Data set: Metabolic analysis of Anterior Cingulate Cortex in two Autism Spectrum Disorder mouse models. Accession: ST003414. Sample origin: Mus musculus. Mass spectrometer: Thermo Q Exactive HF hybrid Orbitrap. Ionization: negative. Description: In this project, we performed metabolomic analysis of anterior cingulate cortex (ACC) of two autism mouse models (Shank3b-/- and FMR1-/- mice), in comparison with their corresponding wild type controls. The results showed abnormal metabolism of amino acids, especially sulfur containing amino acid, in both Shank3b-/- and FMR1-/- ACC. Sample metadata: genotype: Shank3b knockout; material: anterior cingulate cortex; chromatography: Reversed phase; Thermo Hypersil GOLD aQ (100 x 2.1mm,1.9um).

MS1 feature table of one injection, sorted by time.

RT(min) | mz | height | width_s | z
4.21 | 236.0361 | 1.7e5 | 3 | -
4.22 | 101.0612 | 5.8e5 | 13 | -
4.22 | 116.9056 | 1.7e5 | 3 | -
4.23 | 116.9507 | 1.6e5 | 3 | -
4.24 | 234.9889 | 1.2e5 | 32 | -
4.26 | 116.9067 | 1.7e5 | 3 | -
4.26 | 235.9111 | 2.1e5 | 2 | -
4.27 | 236.0416 | 2.3e5 | 4 | -
4.27 | 235.0437 | 1.4e5 | 5 | -
4.28 | 116.9509 | 1.5e5 | 2 | -
4.29 | 235.0389 | 1.3e5 | 3 | -
4.31 | 116.9313 | 1.9e5 | 4 | 1
4.31 | 116.9065 | 1.8e5 | 1 | -
4.32 | 236.0359 | 1.8e5 | 3 | -
4.33 | 236.0396 | 2.4e5 | 2 | -
4.33 | 235.9050 | 1.5e5 | 2 | 1
4.34 | 271.9411 | 9.5e5 | 303 | -
4.34 | 235.0414 | 1.5e5 | 2 | -
4.34 | 116.9518 | 1.8e5 | 2 | -
4.35 | 235.9117 | 2.1e5 | 4 | -
4.35 | 236.0427 | 2.1e5 | 6 | -
4.37 | 234.9120 | 1.5e5 | 4 | -
4.39 | 116.9525 | 1.7e5 | 6 | -
4.40 | 236.0384 | 2.4e5 | 2 | -
4.40 | 116.9509 | 1.6e5 | 2 | -
4.40 | 235.0388 | 1.4e5 | 2 | -
4.41 | 235.9092 | 2.3e5 | 1 | -
4.41 | 234.9120 | 1.5e5 | 1 | -
4.42 | 236.0426 | 1.8e5 | 1 | -
4.42 | 116.9067 | 1.7e5 | 1 | -
4.43 | 235.0392 | 1.4e5 | 1 | -
4.46 | 236.0380 | 2.3e5 | 4 | 1
4.46 | 235.9124 | 1.8e5 | 2 | -
4.46 | 116.9528 | 1.7e5 | 2 | -
4.46 | 235.0400 | 1.5e5 | 2 | -
4.46 | 234.9149 | 1.1e5 | 2 | -
4.46 | 121.0299 | 6.6e5 | 25 | -
4.47 | 101.0612 | 5.8e5 | 3 | -
4.48 | 116.9308 | 2.5e5 | 2 | -
4.49 | 234.9098 | 1.5e5 | 4 | -
4.49 | 190.0548 | 1.4e5 | 14 | -
4.50 | 236.0432 | 1.7e5 | 2 | -
4.50 | 116.9530 | 1.3e5 | 2 | -
4.50 | 234.9898 | 1.2e5 | 23 | -
4.52 | 235.9129 | 1.5e5 | 3 | -
4.53 | 236.0391 | 2.4e5 | 5 | -
4.53 | 116.9512 | 1.8e5 | 7 | -
4.53 | 235.0407 | 1.5e5 | 5 | -
4.54 | 235.9071 | 2.4e5 | 3 | -
4.54 | 116.9056 | 1.9e5 | 3 | -
4.55 | 234.9127 | 1.5e5 | 6 | -
4.58 | 235.9105 | 2.3e5 | 4 | -
4.61 | 116.9523 | 2.4e5 | 5 | -
4.62 | 164.0354 | 1.7e5 | 6 | -
4.63 | 116.9215 | 2.5e5 | 4 | -
4.63 | 112.0521 | 5.0e5 | 29 | -
4.63 | 235.9077 | 2.4e5 | 9 | -
4.63 | 234.9102 | 1.5e5 | 9 | -
4.65 | 116.9506 | 1.7e5 | 2 | -
4.65 | 164.1110 | 1.8e5 | 3 | -
4.66 | 116.9513 | 2.4e5 | 9 | -
4.67 | 235.0381 | 1.3e5 | 4 | -
4.67 | 101.0612 | 5.9e5 | 25 | -
4.67 | 147.0457 | 5.6e5 | 13 | -
4.67 | 116.9062 | 2.5e5 | 6 | -
4.67 | 281.0107 | 2.3e5 | 13 | -
4.67 | 164.0333 | 1.9e5 | 3 | -
4.68 | 240.9091 | 2.8e5 | 21 | -
4.68 | 116.9528 | 2.2e5 | 3 | -
4.68 | 235.9123 | 1.7e5 | 3 | -
4.69 | 116.9320 | 2.2e5 | 1 | 1
4.69 | 217.8544 | 4.7e5 | 31 | -
4.69 | 214.8600 | 2.1e5 | 27 | -
4.69 | 327.0165 | 1.5e5 | 12 | -
4.70 | 162.9315 | 5.5e5 | 105 | -
4.70 | 316.8909 | 2.7e5 | 17 | -
4.70 | 246.0753 | 2.1e5 | 13 | -
4.70 | 340.0345 | 8.5e5 | 13 | -
4.70 | 342.0297 | 2.5e5 | 13 | 1
4.70 | 158.8937 | 2.4e5 | 249 | -
4.70 | 218.8528 | 1.3e5 | 26 | -
4.71 | 280.0131 | 2.4e5 | 13 | -
4.71 | 475.9821 | 1.1e5 | 12 | 1
4.71 | 116.9216 | 3.4e5 | 10 | -
4.71 | 446.0907 | 1.1e5 | 9 | 1
4.73 | 239.9133 | 3.1e5 | 20 | -
4.73 | 116.9529 | 1.9e5 | 5 | -
4.73 | 164.1112 | 1.7e5 | 5 | -
4.73 | 234.9145 | 1.3e5 | 3 | -
4.76 | 156.8953 | 4.0e5 | 257 | -
4.77 | 235.0446 | 1.3e5 | 5 | -
4.78 | 236.0382 | 2.4e5 | 11 | -
4.78 | 235.0406 | 1.5e5 | 8 | -
4.79 | 235.9128 | 1.4e5 | 4 | -
4.80 | 116.9317 | 2.5e5 | 1 | -
4.81 | 234.9120 | 1.5e5 | 5 | -
4.83 | 236.0419 | 2.5e5 | 3 | -
4.83 | 116.9524 | 2.1e5 | 4 | -
4.83 | 235.0436 | 1.6e5 | 3 | -
4.85 | 235.9094 | 2.5e5 | 5 | -
4.85 | 116.9066 | 2.1e5 | 4 | -
4.86 | 112.0521 | 4.8e5 | 13 | -
4.91 | 235.9122 | 1.7e5 | 1 | -
4.92 | 116.9513 | 2.0e5 | 1 | -
4.93 | 235.9084 | 2.5e5 | 5 | -
4.93 | 234.9138 | 1.4e5 | 6 | -
4.95 | 236.0430 | 2.0e5 | 5 | -
4.96 | 234.9894 | 1.3e5 | 20 | -
4.96 | 235.9043 | 1.3e5 | 2 | -
4.96 | 234.9890 | 1.2e5 | 16 | -
4.98 | 234.9105 | 1.5e5 | 6 | -
4.98 | 116.9070 | 2.0e5 | 6 | -
4.98 | 235.0443 | 1.4e5 | 5 | -
4.99 | 293.1151 | 2.0e5 | 9 | -
5.00 | 236.0371 | 2.5e5 | 1 | -
5.00 | 116.9511 | 1.9e5 | 2 | -
5.01 | 121.0300 | 6.5e5 | 15 | -
5.02 | 235.9121 | 1.9e5 | 2 | -
5.02 | 116.9523 | 1.9e5 | 2 | -
5.02 | 235.0401 | 1.6e5 | 12 | -
5.04 | 235.9060 | 2.2e5 | 2 | 1
5.04 | 234.9086 | 1.3e5 | 2 | -
5.04 | 116.9057 | 2.0e5 | 7 | -
5.05 | 234.9117 | 1.6e5 | 8 | -
5.05 | 116.9510 | 1.8e5 | 2 | -
5.06 | 116.9315 | 2.0e5 | 1 | -
5.11 | 283.0692 | 3.7e5 | 13 | -
5.12 | 116.9312 | 2.1e5 | 2 | -
5.15 | 235.9124 | 1.6e5 | 3 | -
5.15 | 235.0411 | 1.6e5 | 4 | -
5.16 | 410.8282 | 1.1e5 | 227 | -
5.17 | 235.9053 | 1.9e5 | 4 | -
5.17 | 234.9079 | 1.1e5 | 4 | -
5.18 | 116.9520 | 1.9e5 | 3 | -
5.18 | 383.1153 | 4.3e5 | 15 | 1
5.19 | 236.0424 | 2.1e5 | 6 | -
5.19 | 116.9067 | 1.9e5 | 2 | -
5.19 | 160.9392 | 1.7e5 | 8 | -
5.21 | 116.9514 | 1.9e5 | 5 | -
5.21 | 235.9055 | 1.9e5 | 2 | -
5.21 | 234.9081 | 1.2e5 | 2 | -
5.22 | 116.9054 | 2.0e5 | 2 | -
5.22 | 234.9887 | 1.3e5 | 23 | -
5.23 | 236.0356 | 1.4e5 | 1 | -
5.24 | 233.8678 | 5.5e5 | 297 | -
5.24 | 235.9127 | 1.5e5 | 4 | -
5.28 | 116.9226 | 3.6e5 | 2 | -
5.28 | 116.9069 | 1.9e5 | 4 | -
5.28 | 116.9525 | 1.9e5 | 6 | -
5.29 | 232.8701 | 2.8e5 | 293 | -
5.29 | 234.9081 | 1.2e5 | 1 | -
5.32 | 236.0373 | 2.4e5 | 1 | -
5.32 | 235.9061 | 2.3e5 | 3 | -
5.32 | 116.9053 | 1.7e5 | 3 | -
5.32 | 116.9509 | 1.7e5 | 4 | -
5.32 | 101.0612 | 5.8e5 | 6 | -
5.33 | 235.9118 | 1.9e5 | 4 | -
5.33 | 234.9144 | 1.2e5 | 5 | -
5.34 | 116.9311 | 2.4e5 | 2 | -
5.34 | 116.9066 | 1.9e5 | 2 | -
5.34 | 235.9084 | 2.6e5 | 4 | -
5.34 | 236.0431 | 1.7e5 | 2 | -
5.34 | 234.9105 | 1.6e5 | 6 | -
5.35 | 160.9392 | 1.8e5 | 9 | -
5.37 | 235.9853 | 2.5e5 | 43 | -
5.38 | 116.9526 | 1.9e5 | 1 | -
5.39 | 236.0361 | 1.7e5 | 3 | -
5.41 | 252.0885 | 1.2e5 | 6 | -
5.41 | 116.9512 | 1.9e5 | 7 | -
5.41 | 234.9085 | 1.5e5 | 5 | -
5.44 | 236.0354 | 1.6e5 | 2 | -
5.45 | 235.9099 | 2.6e5 | 2 | -
5.45 | 235.9054 | 2.0e5 | 3 | -
5.46 | 101.0612 | 5.8e5 | 6 | -
5.46 | 116.9225 | 4.2e5 | 1 | -
5.46 | 971.3125 | 2.1e5 | 5 | 2
5.47 | 1001.3234 | 1.1e5 | 4 | 2
5.49 | 116.9314 | 2.4e5 | 1 | -
5.49 | 116.9058 | 1.9e5 | 1 | -
5.51 | 236.0402 | 2.7e5 | 5 | -
5.51 | 116.9519 | 1.9e5 | 3 | -
5.51 | 235.0422 | 1.6e5 | 6 | -
5.52 | 235.9053 | 1.8e5 | 2 | -
5.52 | 234.9079 | 1.1e5 | 2 | -
5.55 | 101.0612 | 6.3e5 | 9 | -
5.56 | 357.0899 | 2.0e5 | 7 | 1
5.56 | 234.9873 | 1.3e5 | 12 | -
5.59 | 116.9064 | 1.9e5 | 4 | -
5.60 | 116.9224 | 4.8e5 | 1 | -
5.61 | 116.9523 | 1.9e5 | 5 | -
5.61 | 241.0837 | 1.5e5 | 6 | -
5.61 | 160.9392 | 1.9e5 | 11 | -
5.62 | 116.9215 | 5.3e5 | 2 | -
5.62 | 116.9065 | 1.9e5 | 3 | -
5.63 | 116.9309 | 2.5e5 | 6 | -
5.63 | 235.9881 | 2.2e5 | 234 | -
5.63 | 234.9896 | 1.5e5 | 60 | -
5.64 | 236.0420 | 2.7e5 | 6 | -
5.64 | 235.9129 | 1.7e5 | 3 | -
5.64 | 235.0438 | 1.6e5 | 6 | -
5.65 | 235.9093 | 2.7e5 | 9 | -
5.65 | 234.9120 | 1.7e5 | 9 | -
5.66 | 236.0387 | 2.6e5 | 3 | -
5.66 | 235.0405 | 1.6e5 | 3 | -
5.67 | 101.0612 | 6.1e5 | 4 | -
5.69 | 234.9085 | 1.3e5 | 4 | -
5.70 | 116.9510 | 1.9e5 | 5 | -
5.71 | 495.1027 | 3.7e5 | 4 | 2
5.72 | 115.0405 | 3.7e5 | 618 | -
5.72 | 236.0432 | 1.9e5 | 4 | -
5.72 | 116.9525 | 1.4e5 | 2 | -
5.72 | 235.0448 | 1.3e5 | 4 | -
5.72 | 235.9078 | 2.7e5 | 8 | -
5.72 | 116.9058 | 2.0e5 | 4 | -
5.72 | 234.9113 | 1.6e5 | 3 | -
5.74 | 236.0362 | 2.1e5 | 3 | -
5.74 | 235.0380 | 1.3e5 | 3 | -
5.75 | 402.0702 | 3.4e5 | 4 | 2
5.75 | 116.9224 | 5.8e5 | 1 | -
5.77 | 116.9524 | 1.8e5 | 3 | -
5.77 | 234.9873 | 1.1e5 | 12 | -
5.78 | 235.9058 | 2.1e5 | 6 | 1
5.79 | 116.9511 | 1.8e5 | 3 | -
5.79 | 188.0934 | 1.5e5 | 4 | -
5.81 | 296.1007 | 1.5e5 | 5 | 1
5.82 | 390.1350 | 1.6e5 | 5 | 1
5.82 | 220.0656 | 2.4e5 | 5 | -
5.83 | 235.0383 | 1.4e5 | 10 | -
5.84 | 234.9118 | 1.6e5 | 10 | -
5.85 | 101.0612 | 6.4e5 | 13 | -
5.85 | 235.9090 | 2.6e5 | 10 | -
5.85 | 332.1262 | 2.2e5 | 5 | 1
5.85 | 235.9126 | 1.6e5 | 4 | -
5.86 | 160.9392 | 1.8e5 | 4 | 1
5.86 | 116.9072 | 1.6e5 | 3 | -
5.86 | 121.0300 | 7.0e5 | 54 | -
5.87 | 236.0390 | 2.6e5 | 9 | -
5.88 | 236.0362 | 1.7e5 | 3 | -
5.88 | 234.9086 | 1.3e5 | 3 | -
5.88 | 234.9621 | 1.3e5 | 16 | -
5.90 | 115.9238 | 1.2e5 | 1 | -
5.93 | 160.9392 | 1.8e5 | 3 | -
5.95 | 234.9149 | 1.1e5 | 3 | -
5.96 | 116.9069 | 1.8e5 | 3 | -
5.96 | 328.0462 | 1.3e5 | 4 | -
5.97 | 116.9522 | 1.9e5 | 5 | -
5.97 | 235.9124 | 1.8e5 | 3 | -
5.97 | 115.9238 | 1.2e5 | 1 | -
5.99 | 234.9085 | 1.4e5 | 5 | -
6.01 | 134.0477 | 1.4e5 | 6 | -
6.03 | 116.9309 | 2.3e5 | 4 | 1
6.03 | 115.9229 | 1.3e5 | 3 | -
6.03 | 121.0300 | 7.4e5 | 12 | -
6.03 | 234.9900 | 1.3e5 | 59 | -
6.04 | 116.9222 | 5.7e5 | 1 | -
6.06 | 234.9105 | 1.6e5 | 11 | -
6.10 | 172.9919 | 1.9e5 | 5 | -
6.10 | 116.9073 | 1.6e5 | 2 | -
6.10 | 234.9148 | 1.2e5 | 2 | -
6.11 | 116.9222 | 7.3e5 | 1 | -
6.11 | 236.0428 | 2.1e5 | 2 | -
6.11 | 116.9524 | 2.1e5 | 2 | -
6.12 | 115.9444 | 1.1e5 | 2 | -
6.12 | 203.1366 | 1.2e5 | 2 | -
6.13 | 116.9055 | 2.0e5 | 3 | -
6.14 | 116.9509 | 1.8e5 | 2 | -
6.14 | 379.0455 | 4.1e5 | 6 | -
6.15 | 380.0431 | 7.7e5 | 6 | -
6.15 | 142.0667 | 6.3e5 | 6 | -
6.15 | 116.9318 | 2.6e5 | 1 | -
6.15 | 160.9392 | 2.3e5 | 8 | 1
6.15 | 320.0216 | 2.0e5 | 6 | -
6.15 | 159.0933 | 1.1e5 | 6 | -
6.15 | 381.0417 | 1.5e5 | 6 | 1
6.15 | 232.9760 | 3.6e5 | 201 | -
6.15 | 285.0864 | 2.1e5 | 6 | -
6.16 | 235.9043 | 1.3e5 | 2 | -
6.16 | 319.0243 | 2.7e5 | 6 | -
6.17 | 100.9340 | 5.6e5 | 55 | -
6.17 | 403.5566 | 3.2e5 | 4 | 2
6.17 | 116.9524 | 2.1e5 | 5 | -
6.18 | 235.9081 | 2.6e5 | 9 | -
6.18 | 115.8981 | 1.2e5 | 4 | -
6.19 | 174.9345 | 2.4e5 | 439 | -
6.19 | 160.9392 | 2.2e5 | 16 | -
6.20 | 235.0446 | 1.3e5 | 8 | -
6.20 | 241.2179 | 1.1e5 | 647 | -
6.21 | 236.0421 | 2.4e5 | 3 | -
6.24 | 236.0365 | 2.2e5 | 3 | -
6.24 | 235.0383 | 1.3e5 | 3 | -
6.24 | 116.9311 | 2.4e5 | 2 | 1
6.25 | 235.9102 | 2.6e5 | 11 | -
6.25 | 234.9125 | 1.6e5 | 11 | -
6.25 | 116.9064 | 1.9e5 | 7 | -
6.27 | 116.9514 | 1.8e5 | 8 | -
6.28 | 396.1277 | 1.5e5 | 4 | 1
6.29 | 404.1508 | 1.4e5 | 4 | 1
6.31 | 235.0446 | 1.1e5 | 4 | -
6.32 | 236.0431 | 1.8e5 | 4 | -
6.32 | 116.9072 | 1.6e5 | 5 | -
6.33 | 234.9872 | 1.4e5 | 11 | -
6.37 | 112.0521 | 5.6e5 | 92 | -
6.37 | 116.9308 | 2.5e5 | 4 | -
6.37 | 115.9230 | 1.6e5 | 3 | -
6.39 | 116.9525 | 1.5e5 | 1 | -
6.41 | 235.9098 | 2.4e5 | 2 | -
6.41 | 116.9065 | 1.7e5 | 2 | -
6.41 | 234.9124 | 1.4e5 | 2 | -
6.41 | 236.0420 | 2.3e5 | 1 | -
6.41 | 116.9310 | 2.0e5 | 2 | -
6.42 | 212.0028 | 2.0e5 | 4 | 1
6.43 | 115.9230 | 1.2e5 | 1 | -
6.44 | 235.9119 | 2.1e5 | 3 | -
6.44 | 116.9524 | 1.6e5 | 3 | -
6.44 | 116.9072 | 1.5e5 | 3 | -
6.44 | 234.9146 | 1.3e5 | 3 | -
6.46 | 380.1473 | 1.4e5 | 4 | -
6.49 | 235.9080 | 2.4e5 | 10 | -
6.49 | 160.9392 | 2.0e5 | 2 | -
6.49 | 234.9108 | 1.5e5 | 11 | -
6.49 | 116.9057 | 1.8e5 | 8 | -
6.49 | 115.8982 | 1.2e5 | 9 | -
6.49 | 234.9872 | 1.2e5 | 9 | -
6.50 | 236.0429 | 2.3e5 | 4 | -
6.50 | 116.9309 | 1.9e5 | 2 | -
6.50 | 235.0447 | 1.3e5 | 4 | -
6.50 | 115.9231 | 1.3e5 | 2 | -
6.52 | 115.9430 | 1.2e5 | 2 | -
6.53 | 186.1140 | 8.0e5 | 5 | 1
6.53 | 115.9239 | 1.4e5 | 2 | -
6.56 | 411.1280 | 1.2e5 | 4 | -
6.56 | 112.0521 | 5.5e5 | 8 | -
6.56 | 235.9116 | 1.9e5 | 3 | -
6.56 | 116.9070 | 1.6e5 | 4 | -
6.56 | 234.9140 | 1.2e5 | 2 | -
6.58 | 116.9526 | 1.7e5 | 4 | -
6.58 | 582.1924 | 1.5e5 | 5 | 1
6.59 | 101.0612 | 7.0e5 | 11 | -
6.61 | 236.0368 | 2.0e5 | 6 | 1
6.61 | 235.0386 | 1.3e5 | 6 | -
6.62 | 403.1794 | 3.1e5 | 5 | 2
6.63 | 467.2090 | 2.2e5 | 4 | 2
6.63 | 116.9069 | 1.6e5 | 2 | -
6.63 | 807.3671 | 1.5e5 | 5 | 1
6.63 | 234.9143 | 1.3e5 | 2 | -
6.64 | 112.0521 | 5.8e5 | 4 | -
6.64 | 160.9392 | 1.9e5 | 6 | -
6.65 | 116.9514 | 1.8e5 | 5 | -
6.65 | 115.9234 | 1.3e5 | 2 | -
6.65 | 115.9438 | 1.2e5 | 5 | -
6.67 | 116.9057 | 1.8e5 | 5 | -
6.70 | 236.0363 | 1.9e5 | 4 | -
6.70 | 235.0381 | 1.2e5 | 4 | -
6.72 | 260.1873 | 1.2e5 | 22 | -
6.72 | 235.0444 | 1.2e5 | 3 | -
6.73 | 116.9221 | 8.7e5 | 2 | -
6.73 | 236.0413 | 2.3e5 | 3 | -
6.73 | 116.9524 | 1.7e5 | 3 | -
6.73 | 115.9442 | 1.2e5 | 3 | -
6.74 | 115.8993 | 1.1e5 | 3 | -
6.76 | 116.9067 | 1.7e5 | 5 | -
6.77 | 171.0127 | 4.0e5 | 4 | -
6.80 | 236.0376 | 2.3e5 | 6 | -
6.81 | 235.9073 | 2.3e5 | 9 | -
6.81 | 234.9099 | 1.4e5 | 9 | -
6.82 | 116.9527 | 1.5e5 | 2 | -
6.82 | 115.9442 | 1.3e5 | 2 | -
6.82 | 235.0443 | 1.2e5 | 4 | -
6.82 | 235.9119 | 1.9e5 | 3 | -
6.82 | 116.9072 | 1.4e5 | 3 | -
6.82 | 115.8997 | 1.1e5 | 3 | -
6.84 | 160.9392 | 2.0e5 | 7 | -
6.85 | 692.3395 | 3.2e5 | 5 | 1
6.85 | 345.6658 | 1.1e5 | 5 | -
6.86 | 116.9072 | 1.6e5 | 2 | -
6.86 | 234.9147 | 1.2e5 | 4 | -
6.86 | 115.8997 | 1.2e5 | 2 | -
6.86 | 826.2698 | 1.3e5 | 5 | 2
6.87 | 234.9819 | 1.6e5 | 2 | -
6.88 | 116.9309 | 2.2e5 | 2 | -
6.89 | 172.0985 | 1.3e5 | 4 | -
6.91 | 116.9512 | 1.8e5 | 11 | -
6.91 | 115.9431 | 1.4e5 | 7 | -
6.92 | 130.9446 | 1.1e6 | 75 | -
6.92 | 256.2369 | 7.3e5 | 834 | -
6.93 | 116.9072 | 1.6e5 | 4 | -
6.93 | 115.8996 | 1.3e5 | 4 | -
6.94 | 235.0400 | 1.4e5 | 15 | -
6.95 | 134.0477 | 3.0e5 | 5 | -
6.95 | 248.0795 | 1.4e5 | 5 | -
6.96 | 116.9518 | 1.8e5 | 4 | -
6.96 | 115.9437 | 1.3e5 | 4 | -
6.97 | 235.9121 | 1.7e5 | 1 | -
6.98 | 115.9242 | 1.4e5 | 2 | -
6.98 | 399.2371 | 2.7e5 | 4 | 1
6.98 | 235.9060 | 1.7e5 | 4 | -
6.99 | 235.9091 | 2.2e5 | 4 | -
7.01 | 273.1576 | 2.0e5 | 4 | 1
7.01 | 129.0562 | 6.1e5 | 138 | 1
7.03 | 116.9068 | 1.6e5 | 4 | -
